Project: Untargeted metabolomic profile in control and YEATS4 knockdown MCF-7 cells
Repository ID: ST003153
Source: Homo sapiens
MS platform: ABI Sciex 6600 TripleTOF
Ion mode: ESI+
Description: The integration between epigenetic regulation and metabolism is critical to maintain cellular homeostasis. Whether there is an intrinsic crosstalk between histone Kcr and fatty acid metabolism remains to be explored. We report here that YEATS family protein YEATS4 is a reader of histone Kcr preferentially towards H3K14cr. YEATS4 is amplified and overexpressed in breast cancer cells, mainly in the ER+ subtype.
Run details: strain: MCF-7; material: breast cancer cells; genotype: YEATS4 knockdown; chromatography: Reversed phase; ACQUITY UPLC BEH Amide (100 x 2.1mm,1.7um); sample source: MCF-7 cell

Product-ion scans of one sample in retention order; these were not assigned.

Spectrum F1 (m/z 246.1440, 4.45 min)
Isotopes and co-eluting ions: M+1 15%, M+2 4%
85.0299 ... 1.00
86.0984 ... 0.11
60.0814 ... 0.08
103.0091 ... 0.08
41.0386 ... 0.05
56.9670 ... 0.05
69.0735 ... 0.05
81.9965 ... 0.05
87.0583 ... 0.05
98.9785 ... 0.05
105.9539 ... 0.05
113.1160 ... 0.05
141.1107 ... 0.05
144.1097 ... 0.05
162.1143 ... 0.05
198.9818 ... 0.05

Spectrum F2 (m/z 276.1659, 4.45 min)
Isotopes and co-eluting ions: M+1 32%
86.0998 ... 1.00
98.9757 ... 0.43
170.0593 ... 0.43
85.0376 ... 0.28
87.0622 ... 0.28
144.0743 ... 0.28
184.9509 ... 0.28
198.0828 ... 0.28
208.0574 ... 0.28
216.0983 ... 0.28
44.0503 ... 0.14
56.9713 ... 0.14
60.0422 ... 0.14
67.9799 ... 0.14
69.0700 ... 0.14
91.8819 ... 0.14
102.0287 ... 0.14
103.9756 ... 0.14
108.0721 ... 0.14
111.8654 ... 0.14
128.1141 ... 0.14
130.8583 ... 0.14
142.0555 ... 0.14
153.0074 ... 0.14
155.0796 ... 0.14
155.9980 ... 0.14
161.0514 ... 0.14
173.1374 ... 0.14

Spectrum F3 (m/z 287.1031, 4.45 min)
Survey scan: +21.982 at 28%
156.0015 ... 1.00
112.0096 ... 0.80
142.0052 ... 0.60
205.0399 ... 0.60
56.9628 ... 0.40
82.0003 ... 0.40
93.9941 ... 0.40
98.9785 ... 0.40
154.9396 ... 0.40
188.0158 ... 0.40
196.9530 ... 0.40
41.9866 ... 0.20
82.9870 ... 0.20
97.9939 ... 0.20
120.0776 ... 0.20
124.0054 ... 0.20
127.0585 ... 0.20
130.0349 ... 0.20
139.0365 ... 0.20
151.0061 ... 0.20
153.0195 ... 0.20
161.0603 ... 0.20
163.9572 ... 0.20
167.0870 ... 0.20
170.0502 ... 0.20
172.0112 ... 0.20
172.9544 ... 0.20
181.0763 ... 0.20

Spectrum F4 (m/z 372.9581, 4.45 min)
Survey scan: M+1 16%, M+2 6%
256.9758 ... 1.00
214.9594 ... 0.70
98.9771 ... 0.61
226.0207 ... 0.49
244.0269 ... 0.49
312.9359 ... 0.36
332.0515 ... 0.36
196.9530 ... 0.24
199.9921 ... 0.24
200.9771 ... 0.24
218.9545 ... 0.24
270.0607 ... 0.24
313.0652 ... 0.24
314.0681 ... 0.24
61.9918 ... 0.12
112.9247 ... 0.12
119.1523 ... 0.12
141.8947 ... 0.12
151.0320 ... 0.12
154.9308 ... 0.12
158.9271 ... 0.12
164.0094 ... 0.12
172.0112 ... 0.12
172.9618 ... 0.12
183.9832 ... 0.12
201.8787 ... 0.12
212.9838 ... 0.12
241.0241 ... 0.12

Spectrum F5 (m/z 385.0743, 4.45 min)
213.0576 ... 1.00
344.0221 ... 1.00
155.0831 ... 0.67
241.9348 ... 0.67
272.9530 ... 0.67
286.0461 ... 0.67
325.1527 ... 0.67
75.0345 ... 0.33
86.0984 ... 0.33
98.9785 ... 0.33
143.1245 ... 0.33
169.1351 ... 0.33
171.1221 ... 0.33
183.8135 ... 0.33
199.9842 ... 0.33
212.0107 ... 0.33
212.1110 ... 0.33
216.8282 ... 0.33
230.0743 ... 0.33
239.9497 ... 0.33
240.9914 ... 0.33
247.9946 ... 0.33
253.9837 ... 0.33
254.9544 ... 0.33
256.9690 ... 0.33
258.9938 ... 0.33
268.0253 ... 0.33
270.0630 ... 0.33

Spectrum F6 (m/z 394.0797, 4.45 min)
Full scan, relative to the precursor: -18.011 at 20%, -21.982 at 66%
312.0689 ... 1.00
236.0839 ... 0.80
252.0612 ... 0.80
198.9838 ... 0.60
204.0390 ... 0.60
142.0320 ... 0.40
169.0748 ... 0.40
176.0733 ... 0.40
294.0616 ... 0.40
336.1538 ... 0.40
353.0923 ... 0.40
80.0471 ... 0.20
86.0828 ... 0.20
99.0149 ... 0.20
129.0463 ... 0.20
132.1185 ... 0.20
170.0282 ... 0.20
227.0530 ... 0.20
259.8676 ... 0.20
263.0353 ... 0.20
272.0111 ... 0.20
285.9843 ... 0.20
306.1685 ... 0.20
329.0977 ... 0.20
330.0851 ... 0.20
331.1276 ... 0.20
334.1444 ... 0.20
335.1291 ... 0.20

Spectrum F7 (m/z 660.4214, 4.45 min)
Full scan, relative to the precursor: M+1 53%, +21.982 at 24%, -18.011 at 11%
343.1989 ... 1.00
442.2845 ... 1.00
424.2713 ... 0.75
543.3234 ... 0.75
414.2859 ... 0.50
525.3301 ... 0.50
173.0560 ... 0.25
179.0189 ... 0.25
223.2341 ... 0.25
254.1517 ... 0.25
270.0723 ... 0.25
272.1665 ... 0.25
294.1677 ... 0.25
312.0565 ... 0.25
317.7776 ... 0.25
325.1908 ... 0.25
342.2701 ... 0.25
394.0579 ... 0.25
444.2462 ... 0.25
469.9363 ... 0.25
523.2642 ... 0.25
566.5094 ... 0.25
575.4623 ... 0.25
590.2106 ... 0.25
594.5992 ... 0.25
600.1776 ... 0.25
601.0248 ... 0.25
610.5578 ... 0.25

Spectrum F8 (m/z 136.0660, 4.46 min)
136.0648 ... 1.00
119.0434 ... 0.58
92.0302 ... 0.28
94.0472 ... 0.19
109.0135 ... 0.19
46.0757 ... 0.09
65.0199 ... 0.09
67.0354 ... 0.09
77.0455 ... 0.09
91.0553 ... 0.09
106.0740 ... 0.09
134.0331 ... 0.09
40.0240 ... 0.08
43.0312 ... 0.08
45.0021 ... 0.08
46.9970 ... 0.08
47.9946 ... 0.08
51.8951 ... 0.08
55.0278 ... 0.08
55.9732 ... 0.08
57.0254 ... 0.08
62.9548 ... 0.08
68.9171 ... 0.08
76.8865 ... 0.08
78.0343 ... 0.08
79.9378 ... 0.08
82.0448 ... 0.08
82.9537 ... 0.08

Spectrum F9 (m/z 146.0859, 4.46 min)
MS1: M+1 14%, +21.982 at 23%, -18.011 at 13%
86.0632 ... 1.00
43.0192 ... 0.18
69.0338 ... 0.13
44.0139 ... 0.06
87.0465 ... 0.05

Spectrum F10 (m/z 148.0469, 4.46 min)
74.0070 ... 1.00
86.0606 ... 0.32
46.9970 ... 0.28
45.0361 ... 0.17
60.0825 ... 0.17
88.0274 ... 0.17
70.0287 ... 0.08
84.0452 ... 0.08
102.0060 ... 0.08
106.9689 ... 0.08
120.0144 ... 0.08
130.1022 ... 0.08
56.0500 ... 0.04
58.0669 ... 0.04
62.9805 ... 0.04
64.9293 ... 0.04
69.0338 ... 0.04
78.1039 ... 0.04
79.0381 ... 0.04
104.8933 ... 0.04
111.1056 ... 0.04

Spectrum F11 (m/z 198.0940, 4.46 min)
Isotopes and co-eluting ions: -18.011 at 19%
98.9771 ... 1.00
138.0688 ... 0.23
96.0559 ... 0.23
54.9872 ... 0.09

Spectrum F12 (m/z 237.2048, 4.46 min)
125.0750 ... 1.00
98.9785 ... 0.45
87.0478 ... 0.18
96.0572 ... 0.18
138.0804 ... 0.18
44.0494 ... 0.09
78.9769 ... 0.09
80.0484 ... 0.09
81.9863 ... 0.09
86.0958 ... 0.09
95.0297 ... 0.09
108.0473 ... 0.09
109.9930 ... 0.09
120.0837 ... 0.09
126.0861 ... 0.09
126.9793 ... 0.09
128.0505 ... 0.09
133.0311 ... 0.09
136.0763 ... 0.09
146.0666 ... 0.09
152.9448 ... 0.09
164.0166 ... 0.09
168.1477 ... 0.09
171.8435 ... 0.09
174.0614 ... 0.09
195.9130 ... 0.09
228.9863 ... 0.09
50.9960 ... 0.08

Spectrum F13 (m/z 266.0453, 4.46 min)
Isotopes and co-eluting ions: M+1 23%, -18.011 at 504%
225.0246 ... 1.00
83.9757 ... 0.50
86.0945 ... 0.50
103.0106 ... 0.50
184.0308 ... 0.50
59.0520 ... 0.25
83.0433 ... 0.25
85.0299 ... 0.25
89.0748 ... 0.25
98.9827 ... 0.25
100.0791 ... 0.25
109.0253 ... 0.25
111.9858 ... 0.25
124.0101 ... 0.25
131.0271 ... 0.25
136.0664 ... 0.25
150.0612 ... 0.25
161.0371 ... 0.25
162.8075 ... 0.25
166.8218 ... 0.25
176.0267 ... 0.25
180.0320 ... 0.25
181.0309 ... 0.25
183.0104 ... 0.25
186.0266 ... 0.25
188.0312 ... 0.25
204.0410 ... 0.25
209.9999 ... 0.25

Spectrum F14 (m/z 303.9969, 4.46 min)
57.0731 ... 1.00
202.9484 ... 1.00
204.0350 ... 1.00
286.0437 ... 1.00
56.9649 ... 0.50
69.0723 ... 0.50
86.0998 ... 0.50
91.0419 ... 0.50
98.1080 ... 0.50
98.9757 ... 0.50
112.9262 ... 0.50
113.0637 ... 0.50
130.9371 ... 0.50
132.1023 ... 0.50
154.9378 ... 0.50
156.9526 ... 0.50
158.9289 ... 0.50
167.1651 ... 0.50
170.0648 ... 0.50
177.0743 ... 0.50
182.9628 ... 0.50
184.9394 ... 0.50
198.0333 ... 0.50
211.9698 ... 0.50
218.9524 ... 0.50
229.0331 ... 0.50
258.1260 ... 0.50
268.0161 ... 0.50

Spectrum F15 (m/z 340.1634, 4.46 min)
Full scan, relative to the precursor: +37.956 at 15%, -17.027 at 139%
257.9748 ... 1.00
98.9799 ... 0.61
256.9758 ... 0.54
241.0001 ... 0.53
120.0837 ... 0.39
136.0681 ... 0.39
60.0465 ... 0.31
166.0893 ... 0.31
86.0984 ... 0.16
102.0614 ... 0.16
129.0671 ... 0.16
147.0858 ... 0.16
207.1240 ... 0.16
253.1199 ... 0.16
266.9013 ... 0.16
54.0533 ... 0.08
56.9638 ... 0.08
73.9369 ... 0.08
80.0886 ... 0.08
99.1184 ... 0.08
99.9849 ... 0.08
132.1072 ... 0.08
149.0661 ... 0.08
157.0653 ... 0.08
170.0593 ... 0.08
171.9430 ... 0.08
175.0789 ... 0.08
181.0214 ... 0.08

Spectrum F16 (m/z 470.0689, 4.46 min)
328.0532 ... 1.00
86.0984 ... 0.26
256.9713 ... 0.26
257.9815 ... 0.26
429.1397 ... 0.26
296.9583 ... 0.17
312.0714 ... 0.17
339.0614 ... 0.17
357.1045 ... 0.17
410.0661 ... 0.17
417.1083 ... 0.17
452.0976 ... 0.17
470.0734 ... 0.17
47.0538 ... 0.09
78.0157 ... 0.09
98.9743 ... 0.09
120.0883 ... 0.09
153.0369 ... 0.09
169.0656 ... 0.09
181.9529 ... 0.09
184.1147 ... 0.09
193.9861 ... 0.09
214.9470 ... 0.09
240.9914 ... 0.09
252.0657 ... 0.09
274.9837 ... 0.09
275.9424 ... 0.09
282.1683 ... 0.09

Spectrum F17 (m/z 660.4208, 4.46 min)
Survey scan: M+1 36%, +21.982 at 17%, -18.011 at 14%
442.2904 ... 1.00
325.1958 ... 0.40
328.0507 ... 0.40
343.2224 ... 0.40
414.2945 ... 0.40
470.2075 ... 0.40
543.3299 ... 0.40
642.3964 ... 0.40
143.1261 ... 0.20
254.1607 ... 0.20
257.9567 ... 0.20
281.1400 ... 0.20
293.2621 ... 0.20
297.1956 ... 0.20
310.8313 ... 0.20
329.1945 ... 0.20
362.4464 ... 0.20
424.2539 ... 0.20
426.0825 ... 0.20
444.2580 ... 0.20
465.1320 ... 0.20
470.0643 ... 0.20
481.7758 ... 0.20
505.1667 ... 0.20
506.9244 ... 0.20
507.3074 ... 0.20
541.2844 ... 0.20
572.9130 ... 0.20

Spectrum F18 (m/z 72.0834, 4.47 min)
42.0367 ... 1.00
45.4539 ... 1.00
72.0805 ... 1.00
46.6374 ... 0.50
56.1816 ... 0.50
57.0562 ... 0.50
42.9225 ... 0.43
45.0455 ... 0.43
49.9179 ... 0.43
50.9288 ... 0.43
53.0403 ... 0.43
55.0539 ... 0.43
55.9596 ... 0.43
56.7646 ... 0.43
56.8716 ... 0.43
57.1942 ... 0.43
58.5778 ... 0.43
59.9366 ... 0.43
60.3246 ... 0.43
60.7061 ... 0.43
60.8321 ... 0.43
61.3506 ... 0.43
65.2535 ... 0.43
65.4171 ... 0.43
66.0027 ... 0.43
66.4132 ... 0.43
67.5346 ... 0.43
67.7993 ... 0.43

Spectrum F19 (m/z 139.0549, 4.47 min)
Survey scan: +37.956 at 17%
93.0482 ... 1.00
56.9660 ... 0.90
121.0420 ... 0.41
95.0640 ... 0.37
66.0358 ... 0.30
68.0506 ... 0.12
41.0377 ... 0.06
69.0467 ... 0.06
97.0432 ... 0.06

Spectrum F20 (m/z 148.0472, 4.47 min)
74.0082 ... 1.00
88.0419 ... 0.14
102.0060 ... 0.14
46.9960 ... 0.11
56.0511 ... 0.11
60.0803 ... 0.11
70.0287 ... 0.11
43.0201 ... 0.07
45.0351 ... 0.07
56.9713 ... 0.07
93.0509 ... 0.07
106.9690 ... 0.07

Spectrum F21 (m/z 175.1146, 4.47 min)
72.0829 ... 1.00
70.0664 ... 0.33
55.0550 ... 0.31
57.0593 ... 0.05

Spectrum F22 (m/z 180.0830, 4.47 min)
56.9670 ... 1.00
96.0586 ... 0.69
72.0840 ... 0.51
45.0351 ... 0.20
89.0602 ... 0.20
41.9584 ... 0.10
55.0539 ... 0.10
59.0607 ... 0.10
60.0454 ... 0.10
70.0699 ... 0.10
75.0845 ... 0.10
79.9001 ... 0.10
83.0894 ... 0.10
93.9928 ... 0.10
97.0529 ... 0.10
134.0983 ... 0.10
138.0804 ... 0.10
162.9457 ... 0.10
177.9581 ... 0.10
127.1282 ... 0.09
127.9249 ... 0.09
129.1118 ... 0.09
129.9852 ... 0.09
131.1366 ... 0.09
132.0458 ... 0.09
133.0960 ... 0.09
135.0177 ... 0.09
136.9515 ... 0.09

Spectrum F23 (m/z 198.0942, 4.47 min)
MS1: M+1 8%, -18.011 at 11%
138.0705 ... 1.00
96.0573 ... 0.96
98.9785 ... 0.68
110.0741 ... 0.05

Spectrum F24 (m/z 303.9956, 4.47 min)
130.9371 ... 1.00
154.9344 ... 0.75
286.0723 ... 0.75
74.0094 ... 0.50
98.9841 ... 0.50
104.9999 ... 0.50
111.1235 ... 0.50
121.1054 ... 0.50
156.9614 ... 0.50
182.9648 ... 0.50
69.0735 ... 0.25
70.0640 ... 0.25
80.0660 ... 0.25
86.0985 ... 0.25
112.9263 ... 0.25
113.0637 ... 0.25
120.0899 ... 0.25
144.0372 ... 0.25
145.8764 ... 0.25
156.0489 ... 0.25
158.9290 ... 0.25
160.0987 ... 0.25
167.8927 ... 0.25
168.8757 ... 0.25
170.0374 ... 0.25
170.9126 ... 0.25
172.9544 ... 0.25
176.0790 ... 0.25

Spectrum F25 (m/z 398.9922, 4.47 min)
256.9713 ... 1.00
286.0390 ... 0.81
358.0586 ... 0.25
98.9799 ... 0.19
268.0253 ... 0.19
172.9470 ... 0.12
250.1083 ... 0.12
339.1184 ... 0.12
43.9114 ... 0.06
70.0734 ... 0.06
84.8952 ... 0.06
132.1088 ... 0.06
136.0681 ... 0.06
161.9981 ... 0.06
170.0704 ... 0.06
181.9852 ... 0.06
182.9686 ... 0.06
192.0026 ... 0.06
197.1010 ... 0.06
200.9413 ... 0.06
201.2363 ... 0.06
208.0352 ... 0.06
213.1254 ... 0.06
214.9615 ... 0.06
227.0763 ... 0.06
229.0437 ... 0.06
251.9609 ... 0.06
254.0711 ... 0.06

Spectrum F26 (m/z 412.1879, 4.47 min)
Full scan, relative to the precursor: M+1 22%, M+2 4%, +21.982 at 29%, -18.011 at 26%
286.0366 ... 1.00
60.0465 ... 0.34
182.0838 ... 0.32
269.1239 ... 0.20
136.0796 ... 0.15
169.0657 ... 0.15
334.1420 ... 0.15
223.1187 ... 0.12
256.9691 ... 0.12
399.1125 ... 0.12
304.0476 ... 0.09
74.0650 ... 0.06
116.0721 ... 0.06
126.0593 ... 0.06
141.0723 ... 0.06
165.0694 ... 0.06
177.1099 ... 0.06
214.9635 ... 0.06
238.0140 ... 0.06
251.1183 ... 0.06
268.0253 ... 0.06
328.0558 ... 0.06
330.0673 ... 0.06
330.1694 ... 0.06
371.0426 ... 0.06
376.1740 ... 0.06

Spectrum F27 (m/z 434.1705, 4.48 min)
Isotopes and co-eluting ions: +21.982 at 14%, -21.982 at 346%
434.1707 ... 1.00
271.0964 ... 0.81
243.0620 ... 0.36
303.1318 ... 0.36
44.0484 ... 0.24
223.1124 ... 0.24
228.0452 ... 0.24
253.0909 ... 0.24
286.0485 ... 0.24
312.0690 ... 0.24
334.1445 ... 0.24
182.0819 ... 0.12
194.0175 ... 0.12
195.0485 ... 0.12
196.8466 ... 0.12
206.9117 ... 0.12
216.1934 ... 0.12
216.9317 ... 0.12
225.0900 ... 0.12
227.0721 ... 0.12
239.9911 ... 0.12
255.1183 ... 0.12
256.0463 ... 0.12
256.9713 ... 0.12
262.0516 ... 0.12
270.0608 ... 0.12
271.8235 ... 0.12
314.0757 ... 0.12

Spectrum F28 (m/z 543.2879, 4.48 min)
269.1263 ... 1.00
376.1603 ... 0.34
182.0895 ... 0.28
350.1488 ... 0.28
136.0779 ... 0.22
213.0905 ... 0.22
394.1724 ... 0.17
169.0620 ... 0.11
222.0913 ... 0.11
223.1124 ... 0.11
231.1072 ... 0.11
251.1072 ... 0.11
330.1515 ... 0.11
334.1600 ... 0.11
396.9648 ... 0.11
434.1736 ... 0.11
55.9901 ... 0.06
60.0487 ... 0.06
132.1008 ... 0.06
144.0693 ... 0.06
282.9362 ... 0.06
312.0665 ... 0.06
317.7501 ... 0.06
348.9061 ... 0.06
367.9414 ... 0.06
406.0406 ... 0.06
411.6671 ... 0.06
412.1463 ... 0.06

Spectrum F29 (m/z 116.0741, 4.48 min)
70.0652 ... 1.00
55.0331 ... 0.25
98.0732 ... 0.25
41.0548 ... 0.21
41.9466 ... 0.21
43.0312 ... 0.21
47.0741 ... 0.21
55.9564 ... 0.21
57.0583 ... 0.21
57.9353 ... 0.21
58.9646 ... 0.21
61.0834 ... 0.21
61.9188 ... 0.21
66.8813 ... 0.21
68.0564 ... 0.21
69.0478 ... 0.21
70.9644 ... 0.21
72.0602 ... 0.21
77.0061 ... 0.21
78.9845 ... 0.21
81.0765 ... 0.21
86.0072 ... 0.21
100.0806 ... 0.21
101.1109 ... 0.21
107.8764 ... 0.21
111.9412 ... 0.21
114.0956 ... 0.21

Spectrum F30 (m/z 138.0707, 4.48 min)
96.0586 ... 1.00
92.0504 ... 0.50
94.0691 ... 0.50
95.0476 ... 0.50
53.0393 ... 0.25
65.0392 ... 0.25
78.0356 ... 0.25
93.0658 ... 0.25
120.0468 ... 0.25
41.0395 ... 0.21
43.0561 ... 0.21
45.0021 ... 0.21
54.0243 ... 0.21
63.0184 ... 0.21
65.9479 ... 0.21
69.0443 ... 0.21
70.0675 ... 0.21
71.9588 ... 0.21
74.9725 ... 0.21
78.9920 ... 0.21
79.9843 ... 0.21
81.0613 ... 0.21
84.9858 ... 0.21
85.8795 ... 0.21
86.8945 ... 0.21
88.0221 ... 0.21
99.8979 ... 0.21
102.0330 ... 0.21
